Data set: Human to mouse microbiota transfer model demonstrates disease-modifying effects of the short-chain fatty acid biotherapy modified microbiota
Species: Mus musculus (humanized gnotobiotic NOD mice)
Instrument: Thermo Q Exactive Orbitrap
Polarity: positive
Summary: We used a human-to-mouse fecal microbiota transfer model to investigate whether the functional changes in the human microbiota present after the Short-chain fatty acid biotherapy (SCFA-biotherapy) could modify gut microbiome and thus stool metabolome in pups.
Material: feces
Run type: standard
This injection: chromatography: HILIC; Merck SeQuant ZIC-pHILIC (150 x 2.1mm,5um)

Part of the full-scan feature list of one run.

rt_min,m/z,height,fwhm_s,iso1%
12.05,170.1291,1.2e5,92,-
12.05,145.9859,9.6e4,12,-
12.07,402.8833,4.8e5,253,-
12.07,228.0271,3.7e5,15,-
12.07,88.0757,2.7e5,36,-
12.07,694.8480,2.7e5,205,-
12.07,90.0915,2.4e5,77,-
12.07,358.9185,2.2e5,194,-
12.07,592.8301,1.7e5,22,-
12.07,302.5649,1.4e5,29,-
12.07,203.1073,1.3e5,27,-
12.07,179.1267,1.2e5,55,-
12.07,643.8382,1.2e5,11,-
12.07,357.2839,1.2e5,9,-
12.07,215.1757,1.1e5,26,-
12.07,157.0288,9.5e4,15,-
12.07,310.2014,9.1e4,9,-
12.08,464.8831,3.8e5,232,-
12.08,206.0292,3.1e5,15,-
12.08,168.0662,1.9e5,13,-
12.08,289.0413,1.2e5,6,-
12.08,203.9563,1.1e5,52,-
12.10,424.8649,2.6e5,165,-
12.10,160.0393,2.2e5,14,-
12.10,268.0625,1.9e5,11,-
12.10,356.8564,1.1e5,29,-
12.10,398.8412,1.0e5,6,-
12.10,452.3561,9.9e4,8,-
12.11,212.1294,6.9e5,10,-
12.11,206.0776,4.0e5,8,-
12.11,212.0676,3.6e5,19,-
12.11,206.0187,2.3e5,13,-
12.11,206.0066,2.2e5,11,-
12.11,546.7957,1.6e5,21,-
12.11,128.9696,1.1e5,13,-
12.11,822.7950,9.2e4,12,-
12.13,227.0867,2.9e5,14,-
12.13,129.9572,1.7e5,143,-
12.13,480.8220,1.3e5,13,-
12.13,373.2587,1.1e5,6,-
12.13,212.1821,1.0e5,14,-
12.15,552.8122,1.7e5,27,-
12.15,174.1129,1.3e5,52,-
12.15,343.1538,1.2e5,10,-
12.16,340.3295,2.6e5,19,-
12.16,472.3785,1.4e5,79,-
12.16,228.9018,1.2e5,15,-
12.16,193.1343,9.6e4,27,-
12.16,111.0442,9.3e4,10,-
12.18,379.2381,1.2e5,55,-
12.19,148.0972,5.9e5,254,-
12.19,212.0564,4.8e5,14,-
12.19,131.0839,3.8e5,13,-
12.19,225.1321,3.5e5,205,-
12.19,340.2264,3.2e5,40,-
12.19,738.8114,1.7e5,93,-
12.19,134.0814,1.6e5,20,-
12.19,186.1859,1.5e5,30,-
12.19,251.0544,1.3e5,17,-
12.19,365.2074,9.6e4,8,-
12.19,113.0710,9.4e4,8,-
12.21,130.0502,3.0e5,5,-
12.21,212.1748,1.5e5,55,-
12.21,187.1448,9.7e4,13,-
12.23,526.8845,5.9e5,249,-
12.23,341.1744,5.1e5,11,-
12.23,130.1247,3.2e5,11,-
12.23,214.0431,2.9e5,10,-
12.23,141.0663,9.9e4,11,-
12.24,102.1279,6.2e5,124,-
12.24,610.8661,2.7e5,205,-
12.24,152.0688,1.8e5,9,-
12.24,186.9127,1.3e5,46,-
12.24,679.4517,1.2e5,47,-
12.24,173.0812,1.1e5,18,-
12.24,385.9785,1.1e5,7,-
12.24,124.0396,1.0e5,10,-
12.24,685.8296,9.4e4,12,-
12.26,235.0814,6.4e5,115,-
12.26,280.0148,1.6e5,13,-
12.26,262.1441,1.3e5,29,-
12.26,360.1817,1.1e5,23,-
12.26,462.8511,1.1e5,10,-
12.26,204.0874,1.0e5,16,-
12.27,279.1594,2.7e5,101,-
12.27,231.1342,1.7e5,32,-
12.27,340.3148,1.5e5,6,-
12.27,198.1858,1.2e5,65,-
12.27,193.0955,1.2e5,52,-
12.27,136.9502,1.1e5,5,-
12.27,239.1496,1.0e5,32,-
12.29,130.0732,4.8e5,9,-
12.29,413.2889,3.3e5,5,-
12.29,220.1337,1.7e5,17,-
12.29,174.0507,1.6e5,12,-
12.29,702.4964,1.6e5,55,-
12.29,676.8112,1.3e5,39,-
12.29,148.0396,1.3e5,45,-
12.29,193.1343,1.2e5,29,-
12.32,508.8474,2.2e5,18,-
12.32,86.0601,1.6e5,33,-
12.32,155.1182,1.2e5,16,-
12.32,195.0886,1.0e5,9,-
12.34,212.1169,6.5e5,65,-
12.34,701.4942,5.1e5,14,-
12.34,212.0789,4.8e5,18,-
12.34,340.3028,3.8e5,84,-
12.34,168.0699,3.4e5,6,-
12.34,100.1123,2.3e5,91,-
12.34,362.2419,2.1e5,29,-
12.34,117.0660,1.7e5,11,-
12.34,111.0555,1.7e5,16,-
12.34,133.0610,1.6e5,10,-
12.34,114.0664,1.6e5,12,-
12.34,340.2043,1.5e5,16,-
12.34,144.0658,1.5e5,32,-
12.34,127.0868,1.4e5,44,-
12.34,245.1503,1.3e5,13,-
12.34,227.1993,1.3e5,27,-
12.34,170.1291,1.1e5,21,-
12.34,132.0658,9.6e4,17,-
12.34,124.0872,9.0e4,9,-
12.35,256.0595,2.1e5,76,-
12.35,234.1854,1.4e5,17,-
12.35,212.1828,1.1e5,16,-
12.37,313.1762,1.2e5,18,-
12.37,212.0195,1.0e5,8,-
12.38,202.0431,1.0e5,11,-
12.40,245.1864,3.6e5,119,-
12.40,769.8092,1.4e5,9,-
12.40,171.1859,1.4e5,56,-
12.40,1052.7588,1.0e5,35,-
12.41,214.1005,6.9e5,236,-
12.41,212.1233,3.4e5,18,-
12.41,331.7560,2.7e5,20,-
12.41,414.8510,1.1e5,9,-
12.41,862.8118,1.0e5,9,-
12.41,302.8997,9.9e4,7,-
12.41,354.8769,9.7e4,19,-
12.43,174.0390,5.4e5,15,-
12.43,212.0564,4.3e5,9,-
12.43,340.3272,1.9e5,9,-
12.43,766.8068,1.0e5,8,-
12.43,104.0743,9.5e4,11,-
12.45,373.2586,9.3e4,13,-
12.46,88.0756,2.9e5,23,-
12.46,340.1804,2.2e5,11,-
12.46,225.1965,1.8e5,101,-
12.46,190.0133,1.7e5,14,-
12.46,180.1032,1.0e5,4,-
12.46,614.8111,9.4e4,19,-
12.48,413.7908,1.3e5,16,-
12.48,900.7606,9.0e4,8,-
12.49,1136.7418,1.3e5,7,-
12.49,679.5726,1.1e5,20,-
12.49,189.1239,1.0e5,28,-
12.49,135.0443,9.9e4,12,-
12.51,195.1221,5.7e5,250,-
12.51,1030.7757,1.1e5,26,-
12.51,187.1449,1.0e5,9,-
12.51,228.9019,9.6e4,22,-
12.51,226.1806,9.1e4,13,-
12.53,212.1347,3.6e5,27,-
12.53,476.3297,2.7e5,30,-
12.53,316.1888,1.7e5,30,-
12.53,228.1233,1.3e5,43,-
12.53,251.0547,9.8e4,32,-
12.53,249.1579,9.8e4,10,-
12.53,244.1912,9.3e4,21,-
12.53,158.1655,9.0e4,16,-
12.54,212.1380,2.3e5,15,-
12.54,453.2783,1.3e5,15,-
12.54,601.8478,1.2e5,19,-
12.54,240.1428,1.1e5,26,-
12.56,747.8331,1.1e5,17,-
12.56,906.7768,1.1e5,9,-
12.56,183.1024,9.9e4,24,-
12.56,184.1452,9.3e4,25,-
12.56,277.7314,8.9e4,13,-
12.57,632.8486,4.4e5,138,-
12.57,290.8850,1.1e5,5,-
12.57,173.1288,9.7e4,45,-
12.59,212.0616,5.2e5,26,-
12.59,153.0413,3.8e5,14,-
12.59,233.1250,2.5e5,13,-
12.59,663.8488,1.8e5,32,-
12.59,778.8306,1.8e5,94,-
12.59,340.3162,1.7e5,14,-
12.59,307.0651,1.6e5,10,-
12.59,194.1037,1.4e5,10,-
12.59,398.8416,1.2e5,36,-
12.60,285.0835,5.4e5,13,-
12.60,548.8665,4.3e5,146,-
12.60,106.9717,2.4e5,115,-
12.60,151.0968,1.5e5,27,-
12.60,414.8508,1.3e5,17,-
12.60,250.1893,1.2e5,24,-
12.60,592.8323,1.2e5,12,-
12.60,237.1965,1.1e5,20,-
12.60,517.1703,1.0e5,11,-
12.60,542.8562,9.4e4,14,-
12.62,347.1081,1.5e5,23,-
12.62,480.8531,1.0e5,12,-
12.64,182.0928,2.2e5,19,-
12.65,212.0789,4.3e5,9,-
12.65,590.8570,1.6e5,17,-
12.65,365.2068,1.4e5,26,-
12.65,302.5655,1.1e5,14,-
12.65,348.2575,9.2e4,12,-
12.67,570.8483,3.0e5,154,-
12.67,392.2876,1.3e5,153,-
12.67,360.1818,1.3e5,33,-
12.67,261.1214,1.1e5,24,-
12.67,643.8399,1.1e5,6,-
12.67,350.0444,1.0e5,11,-
12.67,158.1180,9.1e4,35,-
12.67,362.0228,9.1e4,10,-
12.68,277.7315,1.4e5,17,-
12.68,212.1747,1.4e5,9,-
12.68,183.0656,1.2e5,27,-
12.68,462.8506,1.1e5,9,-
12.68,172.1701,1.1e5,39,-
12.68,147.1131,9.6e4,27,-
12.70,89.0711,4.0e5,185,-
12.70,340.2944,1.5e5,5,-
12.70,294.8736,1.1e5,39,-
12.72,212.0567,5.0e5,11,-
12.72,213.1232,1.6e5,84,-
12.72,456.3523,1.4e5,27,-
12.72,472.3789,1.4e5,8,-
12.72,240.1084,1.2e5,30,-
12.72,608.7963,1.0e5,7,-
12.72,614.8106,1.0e5,11,-
12.72,302.9000,9.9e4,7,-
12.73,328.0630,2.3e5,18,-
12.73,137.0429,1.4e5,14,-
12.73,193.0956,1.1e5,17,-
12.73,128.9438,9.9e4,8,-
12.73,227.1524,9.5e4,10,-
12.73,270.8955,9.1e4,19,-
12.75,212.0158,1.6e5,45,-
12.75,340.7181,1.2e5,8,-
12.75,212.1811,9.2e4,10,-
12.76,212.1289,5.7e5,13,-
12.76,203.1075,1.1e5,34,-
12.76,690.8039,1.1e5,15,-
12.78,294.1088,3.1e5,15,-
12.78,946.7950,1.2e5,20,-
12.79,212.1123,4.9e5,20,-
12.79,88.0755,2.2e5,8,-
12.79,249.1578,1.1e5,14,-
12.79,155.1182,1.1e5,15,-
12.79,486.8359,9.6e4,25,-
12.81,842.8054,1.4e5,8,-
12.81,758.8210,1.4e5,51,-
12.81,862.8106,1.1e5,21,-
12.81,559.8568,1.1e5,13,-
12.81,727.8202,1.1e5,10,-
12.81,307.2132,9.9e4,6,-
12.81,652.7595,9.0e4,8,-
12.83,129.1388,1.1e5,41,-
12.83,480.8219,1.1e5,30,-
12.84,486.8679,3.5e5,198,-
12.84,674.8386,1.7e5,27,-
12.84,340.3159,1.3e5,8,-
12.84,208.9389,1.3e5,68,-
12.84,621.8560,1.2e5,8,-
12.84,104.0743,1.0e5,10,-
12.84,698.7925,9.9e4,8,-
12.84,111.0442,9.0e4,32,-
12.86,446.8461,3.7e5,209,-
12.86,317.1724,1.3e5,36,-
12.86,640.8320,1.3e5,10,-
12.86,157.0976,9.9e4,44,-
12.86,143.0818,9.8e4,8,-
12.87,255.1014,3.8e5,13,-
12.87,343.3072,1.9e5,31,-
12.87,103.1231,9.6e4,20,-
12.90,237.0873,3.0e5,16,-
12.90,340.2045,1.7e5,18,-
12.92,380.8751,4.6e5,236,-
12.92,884.7957,2.1e5,70,-
12.92,215.1757,9.6e4,18,-
12.92,1030.7749,9.3e4,9,-
12.94,362.2415,1.5e5,8,-
12.94,294.2069,1.1e5,62,-
12.95,716.8304,3.7e5,201,-
12.95,235.1179,1.4e5,72,-
12.95,130.9581,1.1e5,78,-
12.97,238.1441,1.2e5,48,-
12.97,413.7912,1.2e5,19,-
12.97,307.2133,1.0e5,9,-
12.98,224.1863,1.1e5,9,-
12.98,171.1207,1.1e5,7,-
12.98,396.2188,1.1e5,26,-
12.98,173.0809,9.7e4,35,-
12.98,724.8137,9.6e4,18,-
13.00,291.0330,2.0e5,13,-
13.00,263.0434,1.7e5,22,-
13.00,198.1859,1.4e5,21,-
13.00,155.1183,1.3e5,6,-
13.00,128.0820,1.1e5,14,-
13.00,163.1331,9.8e4,99,-
13.01,147.1149,4.4e5,14,-
13.01,204.0634,1.7e5,17,-
13.01,342.2655,1.6e5,56,-
13.01,87.0440,1.6e5,13,-
13.01,564.8352,9.3e4,22,-
13.01,228.9015,9.1e4,9,-
13.03,226.9050,2.8e5,90,-
13.03,209.0642,2.8e5,16,-
13.03,212.0130,1.4e5,9,-
13.03,332.8694,1.4e5,138,-
13.03,373.2587,9.8e4,28,-
13.05,146.1082,6.9e5,11,-
13.05,292.8767,3.0e5,137,-
13.05,190.0502,2.4e5,13,-
13.05,398.8411,1.2e5,33,-
13.05,187.1449,1.0e5,16,-
13.05,128.9430,9.8e4,10,-
13.06,177.0666,4.5e5,20,-
13.06,252.9287,4.1e5,206,-
13.06,702.4959,1.4e5,21,-
13.06,679.4518,1.2e5,11,-
13.06,142.1229,1.1e5,8,-
13.06,170.1030,9.6e4,15,-
13.08,162.0551,5.6e5,14,-
13.08,152.0708,4.2e5,21,-
13.08,110.0601,3.6e5,18,-
13.08,136.0760,3.6e5,17,-
13.08,153.0759,3.1e5,15,-
13.08,123.0444,1.6e5,17,-
13.08,379.2373,1.5e5,8,-
13.08,362.2415,1.5e5,33,-
13.08,343.1541,1.4e5,38,-
13.08,234.1855,1.3e5,34,-
13.08,294.8735,1.1e5,9,-
13.08,114.0551,1.1e5,16,-
13.08,648.8184,9.7e4,5,-
13.09,165.0549,5.6e5,20,-
13.09,285.2415,2.6e5,16,-
13.09,269.0515,2.3e5,13,-
13.09,274.9359,1.8e5,106,-
13.09,179.1073,1.5e5,35,-
13.09,221.0559,1.4e5,26,-
13.09,552.8126,1.3e5,37,-
13.09,179.0817,1.2e5,16,-
13.11,226.0456,1.3e5,10,-
13.11,636.7936,1.1e5,9,-
13.12,166.1080,1.2e5,16,-
13.14,154.0865,1.4e5,9,-
13.14,360.1815,1.1e5,87,-
13.14,168.0688,1.1e5,19,-
13.16,191.0322,2.3e5,16,-
13.16,654.8299,2.2e5,52,-
13.16,452.3570,1.3e5,23,-
13.16,249.1578,1.1e5,31,-
13.16,172.0972,1.1e5,10,-
13.16,215.1758,1.0e5,22,-
13.17,462.3502,2.0e5,35,-
13.17,175.0867,1.1e5,8,-
13.17,147.1687,1.0e5,41,-
13.17,143.0820,9.8e4,9,-
13.17,118.0653,9.2e4,26,-
13.19,592.8305,1.2e5,5,-
13.19,158.0816,1.1e5,50,-
13.19,171.1207,9.0e4,16,-
13.20,96.9574,2.9e5,91,-
13.20,212.0788,2.9e5,17,-
13.20,155.1183,1.1e5,23,-
13.20,142.1228,9.6e4,30,-
13.22,159.0769,1.4e5,16,-
13.22,296.0517,1.1e5,33,-
13.22,170.1290,1.1e5,12,-
13.22,176.0919,8.9e4,19,-
13.24,212.1766,1.4e5,46,-
13.24,842.8025,9.2e4,20,-
13.25,227.1388,1.2e5,17,-
13.25,307.2130,1.0e5,30,-
13.25,132.9649,9.3e4,27,-
13.27,129.0661,1.5e5,33,-
13.27,808.7969,1.2e5,14,-
13.27,228.1232,1.1e5,116,-
13.27,184.1452,1.0e5,36,-
13.28,290.1352,3.4e5,14,-
13.28,822.7943,1.2e5,26,-
13.28,674.8390,1.1e5,49,-
13.28,858.7715,1.0e5,14,-
13.28,1030.7781,9.8e4,29,-
13.30,705.8397,1.2e5,30,-
13.30,145.9858,9.4e4,20,-
13.30,486.8356,9.0e4,35,-
13.31,277.7314,1.3e5,15,-
13.31,629.8418,1.0e5,20,-
13.31,747.8310,9.8e4,16,-
13.33,246.1339,1.2e5,42,-
13.33,724.8141,9.5e4,49,-
13.35,212.1233,3.0e5,29,-
13.35,162.0765,2.1e5,51,-
13.35,340.3158,1.6e5,22,-
